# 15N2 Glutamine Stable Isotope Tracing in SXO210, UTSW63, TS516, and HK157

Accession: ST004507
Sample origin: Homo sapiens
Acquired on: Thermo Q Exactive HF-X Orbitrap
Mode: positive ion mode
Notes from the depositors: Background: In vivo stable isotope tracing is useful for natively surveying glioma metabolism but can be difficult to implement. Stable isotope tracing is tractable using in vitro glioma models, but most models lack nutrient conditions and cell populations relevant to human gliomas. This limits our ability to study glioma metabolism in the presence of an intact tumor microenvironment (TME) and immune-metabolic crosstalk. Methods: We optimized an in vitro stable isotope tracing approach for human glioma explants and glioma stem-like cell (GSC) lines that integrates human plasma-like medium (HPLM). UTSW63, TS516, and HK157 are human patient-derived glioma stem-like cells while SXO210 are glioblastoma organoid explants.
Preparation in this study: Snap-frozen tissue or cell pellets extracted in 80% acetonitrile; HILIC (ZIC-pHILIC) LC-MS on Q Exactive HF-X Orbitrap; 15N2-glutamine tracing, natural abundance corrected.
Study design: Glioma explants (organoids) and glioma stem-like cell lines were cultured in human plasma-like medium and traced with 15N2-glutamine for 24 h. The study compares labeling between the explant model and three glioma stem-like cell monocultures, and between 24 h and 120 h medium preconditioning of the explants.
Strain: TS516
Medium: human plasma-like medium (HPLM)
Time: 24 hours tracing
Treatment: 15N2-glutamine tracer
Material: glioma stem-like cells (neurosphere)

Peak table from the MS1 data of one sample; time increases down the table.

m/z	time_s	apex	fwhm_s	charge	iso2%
489.113	505	2.3e5	9	-	-
194.979	505	2.2e5	8	-	-
74.024	505	2.0e5	6	-	-
199.990	505	1.8e5	8	-	-
215.964	505	1.6e5	7	-	-
209.956	505	9.8e4	8	-	-
334.024	505	8.3e4	5	-	-
75.021	505	7.3e4	6	-	-
490.109	505	7.1e4	9	-	-
371.980	505	7.1e4	6	-	-
204.086	505	6.9e4	7	-	-
252.048	505	6.4e4	7	-	-
349.998	505	6.0e4	5	-	-
231.938	505	5.8e4	7	-	-
216.961	505	4.9e4	8	-	-
210.953	505	4.5e4	5	-	-
117.031	505	3.9e4	6	-	-
330.045	505	3.8e4	9	-	-
254.979	505	2.9e4	12	-	-
276.166	505	2.7e4	12	-	-
464.080	506	9.3e4	7	-	-
231.097	506	9.0e4	8	-	-
200.987	506	7.8e4	7	-	-
508.044	506	7.4e4	6	-	-
486.062	506	6.2e4	7	-	-
120.065	506	6.0e4	50	-	-
134.073	506	5.9e4	7	-	-
546.000	506	5.9e4	5	-	-
524.018	506	4.8e4	6	-	-
530.026	506	3.5e4	5	-	-
432.085	506	2.9e4	16	-	-
169.133	506	2.5e4	12	-	-
113.047	506	2.5e4	8	-	-
297.081	506	2.5e4	16	-	-
109.101	506	2.3e4	9	-	-
564.112	506	2.3e4	8	-	-
84.044	508	2.5e5	6	-	-
287.054	508	8.4e4	11	-	-
246.155	508	8.4e4	13	-	-
260.906	508	4.3e4	20	-	-
465.077	508	3.8e4	5	-	-
213.159	508	3.6e4	12	-	-
123.079	508	3.1e4	19	-	-
199.998	508	2.3e4	26	-	-
372.070	509	2.1e5	9	1	-
661.080	509	8.4e4	7	-	-
293.096	509	8.0e4	11	-	-
412.962	509	6.2e4	8	-	-
683.063	509	5.7e4	6	-	-
305.016	509	4.8e4	9	-	-
705.044	509	4.7e4	6	-	-
82.945	509	4.5e4	40	-	-
304.099	509	4.4e4	7	-	-
310.069	509	3.3e4	7	-	-
390.081	509	3.1e4	9	-	-
370.997	509	2.9e4	15	-	-
118.064	509	2.8e4	9	-	-
638.126	509	2.7e4	9	-	-
400.886	509	2.1e4	8	-	-
375.007	510	2.6e5	9	1	-
390.981	510	1.8e5	9	-	-
304.898	510	1.0e5	12	1	-
338.883	510	7.8e4	12	-	-
349.054	510	7.4e4	9	-	-
396.989	510	6.9e4	9	-	-
322.909	510	6.6e4	9	-	-
349.006	510	6.3e4	8	-	-
335.036	510	6.1e4	9	-	-
285.118	510	5.8e4	12	-	-
282.117	510	4.6e4	8	-	-
382.875	510	4.2e4	16	-	-
406.954	510	3.7e4	5	-	-
328.080	510	3.7e4	9	-	-
116.027	510	3.2e4	15	-	-
428.936	510	3.0e4	8	-	-
141.065	510	3.0e4	24	-	-
514.110	510	2.9e4	9	-	-
200.893	510	2.6e4	8	-	-
534.872	510	2.6e4	5	-	-
721.018	510	2.6e4	5	-	-
80.948	511	1.2e5	14	-	-
320.872	511	7.3e4	12	-	-
346.019	511	6.7e4	7	-	-
398.849	511	5.2e4	9	-	-
337.048	511	5.0e4	8	-	-
294.876	511	4.2e4	9	-	-
98.919	511	4.1e4	26	-	-
518.898	511	3.5e4	20	-	-
292.101	511	2.8e4	8	-	-
105.104	511	2.7e4	8	-	-
390.876	511	2.6e4	16	-	-
73.076	511	2.6e4	14	-	-
336.846	511	2.5e4	9	-	-
365.206	511	2.3e4	8	-	-
160.901	512	2.3e5	21	-	-
91.054	512	1.6e5	13	-	-
96.921	512	1.4e5	19	-	-
315.066	512	1.2e5	12	1	21
217.081	512	9.4e4	8	-	-
244.932	512	5.8e4	12	-	-
